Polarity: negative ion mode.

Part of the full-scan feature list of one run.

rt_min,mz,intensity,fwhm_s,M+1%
12.60,156.873,3.0e0,4,-
12.61,208.827,1.0e1,4,-
12.62,206.974,1.3e1,4,-
12.62,177.859,3.0e0,4,-
12.62,160.847,1.5e1,5,-
12.62,306.759,7.1e0,5,-
12.63,200.851,1.4e1,4,-
12.63,112.988,9.1e0,12,-
12.64,995.523,8.1e0,6,-
12.65,162.839,1.4e1,10,-
12.65,103.925,1.1e1,5,-
12.66,311.171,4.3e1,5,-
12.66,199.852,2.6e1,8,-
12.66,141.875,4.1e0,4,-
12.67,144.923,1.7e1,12,-
12.67,481.275,1.2e1,5,-
12.67,104.928,7.1e0,5,-
12.67,155.872,5.8e0,8,-
12.68,136.890,2.0e1,5,-
12.68,153.873,8.5e0,5,-
12.68,118.998,7.1e0,2,-
12.68,775.475,5.1e0,3,-
12.69,445.243,2.4e1,5,-
12.69,125.878,1.5e1,3,-
12.70,186.881,5.4e0,3,-
12.71,325.183,6.1e0,7,-
12.72,134.896,3.6e1,20,-
12.72,125.927,2.0e1,6,-
12.72,208.830,8.1e0,5,-
12.73,833.447,3.0e0,5,-
12.73,136.894,1.8e1,2,-
12.73,172.831,1.2e1,5,-
12.73,160.841,8.1e0,4,-
12.74,823.475,1.6e1,4,-
12.74,118.926,1.3e1,4,-
12.74,175.872,1.0e1,2,-
12.75,174.866,2.2e1,5,-
12.75,170.834,1.6e1,13,-
12.75,1041.561,1.1e1,5,-
12.75,161.868,1.0e1,7,-
12.75,188.860,8.1e0,7,-
12.75,279.168,7.1e0,3,-
12.76,806.478,3.3e1,11,-
12.76,795.513,6.1e0,4,-
12.77,485.293,3.8e1,7,-
12.77,824.506,1.2e1,6,-
12.78,144.922,2.2e1,8,-
12.78,101.933,1.3e1,6,-
12.78,183.013,9.0e0,6,-
12.79,792.452,7.1e0,5,-
12.79,216.858,1.7e1,5,-
12.79,481.270,1.5e1,6,-
12.79,208.822,9.1e0,4,-
12.80,118.931,1.5e1,4,-
12.80,481.261,1.5e1,4,-
12.80,637.142,6.1e0,4,-
12.81,200.857,2.1e1,5,-
12.81,405.267,2.1e1,9,-
12.81,114.941,1.8e1,4,-
12.81,1095.321,3.0e0,4,-
12.81,229.016,3.0e0,5,-
12.82,791.461,1.4e1,7,-
12.82,113.929,1.1e1,7,-
12.83,102.950,1.9e1,7,-
12.83,168.844,1.1e1,4,-
12.83,134.995,5.1e0,5,-
12.83,306.756,4.1e0,3,-
12.84,311.170,4.7e1,5,20
12.84,162.991,1.0e1,5,-
12.84,123.903,8.6e0,4,-
12.84,136.892,1.2e1,6,-
12.84,118.903,6.1e0,5,-
12.84,429.811,4.1e0,5,-
12.84,195.860,3.0e0,4,-
12.85,792.477,1.2e1,4,-
12.85,103.923,6.2e0,4,-
12.86,199.858,2.1e1,5,-
12.87,445.230,1.4e1,4,-
12.87,125.877,1.2e1,5,-
12.87,241.800,5.1e0,5,-
12.87,353.194,4.2e0,7,-
12.88,481.258,1.0e1,3,-
12.89,112.987,1.0e1,4,-
12.89,459.794,3.0e0,3,-
12.90,125.931,2.6e1,10,-
12.90,405.273,2.5e1,7,-
12.90,127.872,1.2e1,4,-
12.90,123.907,6.1e0,3,-
12.90,168.840,1.0e1,3,-
12.90,142.943,6.1e0,4,-
12.90,496.741,4.5e0,3,-
12.91,146.934,1.0e1,4,-
12.91,198.865,5.1e0,5,-
12.92,102.953,1.5e1,3,-
12.92,172.868,1.4e1,5,-
12.93,136.897,2.4e1,6,-
12.93,206.973,1.2e1,4,-
12.93,273.801,7.1e0,5,-
12.93,164.839,6.1e0,4,-
12.94,125.925,1.9e1,4,-
12.95,865.465,1.4e1,3,-
12.95,518.977,7.1e0,7,-
12.95,146.938,9.0e0,4,-
12.95,821.472,7.1e0,3,-
12.96,325.185,1.0e1,5,-
12.96,162.841,9.1e0,4,-
12.97,849.457,1.7e1,3,-
12.97,118.993,7.1e0,3,-
12.97,169.882,6.1e0,4,-
12.98,852.475,1.3e1,6,-
12.99,113.930,1.1e1,9,-
12.99,162.983,9.8e0,4,-
13.00,805.467,4.7e1,5,-
13.00,102.948,2.5e1,11,-
13.00,162.977,7.1e0,4,-
13.00,145.935,7.1e0,6,-
13.00,150.907,5.1e0,7,-
13.00,120.909,4.1e0,4,-
13.01,848.487,3.2e1,3,-
13.01,118.908,1.3e1,5,-
13.01,134.895,4.0e1,17,-
13.02,144.923,2.1e1,4,-
13.02,170.833,1.5e1,2,-
13.02,183.864,6.1e0,3,-
13.02,178.971,4.1e0,5,-
13.03,405.269,2.8e1,7,-
13.03,101.954,5.9e0,6,-
13.04,311.173,4.5e1,6,-
13.04,199.852,3.8e1,9,-
13.05,117.929,4.3e1,25,-
13.05,851.487,2.1e1,7,-
13.05,216.858,1.3e1,3,-
13.06,486.289,1.9e1,5,-
13.06,128.928,7.4e0,4,-
13.06,299.247,7.1e0,4,-
13.06,162.841,9.7e0,10,-
13.06,866.415,4.1e0,5,-
13.07,125.929,2.5e1,10,-
13.10,819.485,4.6e0,6,-
13.11,182.905,3.0e0,5,-
13.12,199.860,2.4e1,4,-
13.12,102.951,1.9e1,8,-
13.12,542.736,6.1e0,6,-
13.13,127.945,7.1e0,5,-
13.14,847.483,4.4e1,4,-
13.14,153.874,8.5e0,5,-
13.15,299.258,1.1e1,5,-
13.15,195.816,7.1e0,4,-
13.15,849.499,6.3e0,4,-
13.15,691.570,6.1e0,7,-
13.15,925.248,4.1e0,4,-
13.16,208.827,9.1e0,8,-
13.16,197.808,8.1e0,3,-
13.17,137.011,2.5e1,7,-
13.17,136.895,1.9e1,6,-
13.17,311.175,3.4e1,4,-
13.17,118.991,8.1e0,9,-
13.18,160.847,1.3e1,7,-
13.18,481.251,1.2e1,3,-
13.19,101.938,1.6e1,5,-
13.19,128.930,9.1e0,4,-
13.20,405.278,2.6e1,9,-
13.20,173.875,1.0e1,8,-
13.20,217.856,5.1e0,4,-
13.21,312.179,1.2e1,6,-
13.21,182.870,7.1e0,4,-
13.22,445.235,7.1e0,3,-
13.23,848.497,2.5e1,12,-
13.23,112.987,1.3e1,8,-
13.23,134.989,8.1e0,4,-
13.23,142.937,6.2e0,2,-
13.23,170.836,1.4e1,8,-
13.23,118.912,6.7e0,4,-
13.23,919.424,4.7e0,4,-
13.24,272.794,1.7e1,5,-
13.24,138.872,4.1e0,4,-
13.25,187.853,8.1e0,4,-
13.27,309.175,1.7e1,6,-
13.28,824.472,9.1e0,7,-
13.28,169.870,9.1e0,5,-
13.28,312.165,6.1e0,7,-
13.28,153.874,6.1e0,5,-
13.29,117.927,3.9e1,2,-
13.30,137.008,2.0e1,7,-
13.30,136.893,1.9e1,6,-
13.30,263.161,1.7e1,4,-
13.30,170.834,1.7e1,7,-
13.30,168.844,6.1e0,3,-
13.30,134.991,5.1e0,4,-
13.31,325.185,1.4e1,3,-
13.31,518.960,8.1e0,6,-
13.31,462.730,3.0e0,4,-
13.33,102.948,2.3e1,10,-
13.33,125.873,1.5e1,5,-
13.33,118.934,1.3e1,6,-
13.33,128.927,9.1e0,5,-
13.33,216.864,8.1e0,5,-
13.33,496.744,4.1e0,5,-
13.34,851.508,9.1e0,3,-
13.34,145.925,6.1e0,2,-
13.35,134.896,4.5e1,18,-
13.35,200.857,1.6e1,4,-
13.35,178.854,1.0e1,6,-
13.35,218.827,6.1e0,5,-
13.36,142.947,1.0e1,5,-
13.36,184.861,7.3e0,4,-
13.37,174.869,2.5e1,9,-
13.37,127.875,8.1e0,6,-
13.38,172.829,1.0e1,7,-
13.39,293.183,1.1e1,7,-
13.39,126.934,5.6e0,4,-
13.39,172.866,1.7e1,8,-
13.39,325.194,1.6e1,5,-
13.40,199.855,3.0e1,5,-
13.40,101.934,1.6e1,8,-
13.40,157.865,4.1e0,5,-
13.41,486.296,2.3e1,4,-
13.41,272.788,1.4e1,4,-
13.41,109.942,3.0e0,5,-
13.42,176.859,9.1e0,4,-
13.42,175.877,3.0e0,4,-
13.43,172.834,1.4e1,5,-
13.43,129.936,6.1e0,3,-
13.43,120.905,4.1e0,5,-
13.44,136.892,2.4e1,7,-
13.44,321.216,4.1e0,4,-
13.44,638.264,4.1e0,4,-
13.47,865.471,1.1e1,3,-
13.48,270.871,9.1e0,8,-
13.49,174.863,1.7e1,6,-
13.50,114.932,1.5e1,6,-
13.50,807.502,9.1e0,3,-
13.50,983.467,3.0e0,4,-
13.50,160.849,1.1e1,6,-
13.50,187.853,1.0e1,4,-
13.50,142.950,8.1e0,3,-
13.50,157.933,6.0e0,3,-
13.51,134.896,4.4e1,5,-
13.51,112.989,9.7e0,11,-
13.51,206.832,7.1e0,5,-
13.51,158.940,5.1e0,5,-
13.52,102.948,2.4e1,4,-
13.52,216.852,1.9e1,3,-
13.52,518.972,9.1e0,4,-
13.52,339.202,8.1e0,4,-
13.52,184.864,5.2e0,4,-
13.52,637.130,4.3e0,3,-
13.54,125.929,2.8e1,28,-
13.54,311.176,1.6e1,2,-
13.54,722.609,6.1e0,4,-
13.54,841.480,4.1e0,6,-
13.55,135.897,1.0e1,5,-
13.55,637.282,9.8e0,6,-
13.55,155.868,5.1e0,8,-
13.56,135.901,6.8e0,4,-
13.56,692.544,6.1e0,4,-
13.56,138.887,6.1e0,4,-
13.56,208.825,1.3e1,4,-
13.58,118.934,1.1e1,4,-
13.58,928.493,9.1e0,4,-
13.58,833.410,3.0e0,5,-
13.59,200.857,2.1e1,5,-
13.59,189.862,1.1e1,3,-
13.60,102.953,1.4e1,4,-
13.60,927.523,1.3e1,6,-
13.61,137.011,2.4e1,20,-
13.61,344.872,9.1e0,7,-
13.61,182.866,6.1e0,4,-
13.61,296.785,3.4e0,4,-
13.61,405.269,2.6e1,11,-
13.61,213.861,4.1e0,4,-
13.62,114.933,1.5e1,3,-
13.62,853.520,1.5e1,5,-
13.63,146.936,1.0e1,4,-
13.64,200.862,2.4e1,4,-
13.64,174.868,2.2e1,7,-
13.64,927.502,1.9e1,7,-
13.65,737.416,3.7e1,10,-
13.65,406.269,9.1e0,5,-
13.66,839.488,1.0e1,6,-
13.67,102.948,1.8e1,4,-
13.67,128.927,1.1e1,4,-
13.67,187.857,7.0e0,7,-
13.67,353.203,1.5e1,10,-
13.67,135.894,1.0e1,5,-
13.67,809.493,4.1e0,4,-
13.68,113.925,1.2e1,3,-
13.68,806.481,1.1e1,4,-
13.69,805.477,1.3e1,5,-
13.69,869.493,9.1e0,5,-
13.69,183.017,7.6e0,5,-
13.70,325.189,1.9e1,9,-
13.72,167.866,1.1e1,4,-
13.72,879.523,9.1e0,5,-
13.73,837.514,3.0e1,9,-
13.74,134.896,4.5e1,10,-
13.74,216.867,1.0e1,4,-
13.74,854.518,7.1e0,4,-
13.76,199.855,3.3e1,22,-
13.76,144.923,2.1e1,6,-
13.76,833.507,2.1e1,3,-
13.76,125.873,1.0e1,7,-
13.77,125.929,3.0e1,8,-
13.77,155.868,9.1e0,6,-
13.77,174.872,1.9e1,4,-
13.78,293.183,1.3e1,4,-
13.79,172.835,1.4e1,2,-
13.79,135.904,6.1e0,5,-
13.80,118.929,1.8e1,7,-
13.81,178.859,6.9e0,4,-
13.81,820.483,4.8e0,4,-
13.83,216.855,1.5e1,4,-
13.83,173.874,8.1e0,7,-
13.84,486.284,1.9e1,4,-
13.84,272.797,1.9e1,5,-
13.85,161.862,9.1e0,4,-
13.86,405.273,2.9e1,7,-
13.88,174.869,1.7e1,7,-
13.88,805.461,1.6e1,3,-
13.88,692.552,1.3e1,2,-
13.88,183.856,5.1e0,4,-
13.89,102.933,9.5e0,3,-
13.89,160.842,9.1e0,7,-
13.90,113.931,1.2e1,3,-
13.90,429.805,5.1e0,4,-
13.91,168.841,1.0e1,8,-
13.91,127.872,6.2e0,5,-
13.93,114.935,2.1e1,11,-
13.93,125.878,8.1e0,2,-
13.94,102.951,1.7e1,9,-
13.94,406.282,9.0e0,5,-
13.94,183.017,6.1e0,5,-
13.94,325.185,2.7e1,8,-
13.94,200.856,2.3e1,8,-
13.94,215.861,1.1e1,4,-
13.94,421.232,9.1e0,6,-
13.95,118.931,1.3e1,11,-
13.97,136.894,3.1e1,16,-
13.99,160.847,7.1e0,4,-
13.99,137.011,2.6e1,7,-
13.99,187.855,9.0e0,7,-
13.99,180.863,7.1e0,6,-
14.00,184.865,1.2e1,3,-
14.00,344.868,1.2e1,8,-
14.03,102.945,2.2e1,9,-
14.03,293.178,1.9e1,8,-
14.03,128.929,8.8e0,6,-
14.03,162.846,7.1e0,7,-
14.04,125.931,3.0e1,7,-
14.04,691.535,2.0e1,7,-
14.04,113.931,1.7e1,6,-
14.05,137.015,1.3e1,5,-
14.05,405.271,3.7e1,10,-
14.05,145.927,1.1e1,4,-
14.06,144.925,2.7e1,12,-
14.06,129.933,1.1e1,6,-
14.07,353.210,1.4e1,4,-
14.07,135.897,6.6e0,11,-
14.07,159.872,5.1e0,4,-
14.08,112.987,1.8e1,36,-
14.08,146.941,1.1e1,3,-
14.09,983.571,1.7e1,7,-
14.09,984.552,1.1e1,4,-
14.10,170.833,1.6e1,9,-
14.10,144.921,2.6e1,3,-
14.10,174.865,2.1e1,13,-
14.10,692.551,1.2e1,3,-
14.10,195.813,4.1e0,3,-
14.12,216.852,1.9e1,4,-
14.12,983.555,1.3e1,4,-
14.13,199.856,4.0e1,11,-
14.13,737.413,1.2e1,4,-
14.13,128.930,1.1e1,3,-
14.15,823.489,1.9e1,4,-
14.15,713.178,1.8e1,4,-
14.15,142.946,1.3e1,10,-
14.15,234.828,6.1e0,8,-
14.16,173.871,8.6e0,6,-
14.16,127.937,6.1e0,3,-
14.16,200.858,2.8e1,12,-
14.16,101.942,1.4e1,4,-
14.17,114.938,2.4e1,20,-
14.17,293.183,1.5e1,7,-
14.18,270.873,1.1e1,3,-
14.18,853.530,7.1e0,7,-
14.19,168.844,1.2e1,3,-
14.19,141.926,5.1e0,4,-
14.20,485.285,4.1e1,16,-
14.21,101.934,1.8e1,3,-
14.21,793.477,1.8e1,6,-
14.21,137.005,1.6e1,5,-
14.21,775.464,1.6e1,7,-
14.21,102.955,1.3e1,5,-
14.21,127.873,7.1e0,7,-
14.23,136.896,2.3e1,7,-
14.23,985.555,6.1e0,3,-
14.24,200.855,2.8e1,10,-
14.25,174.868,2.4e1,15,-
14.25,983.570,1.5e1,3,-
14.26,125.878,1.2e1,3,-
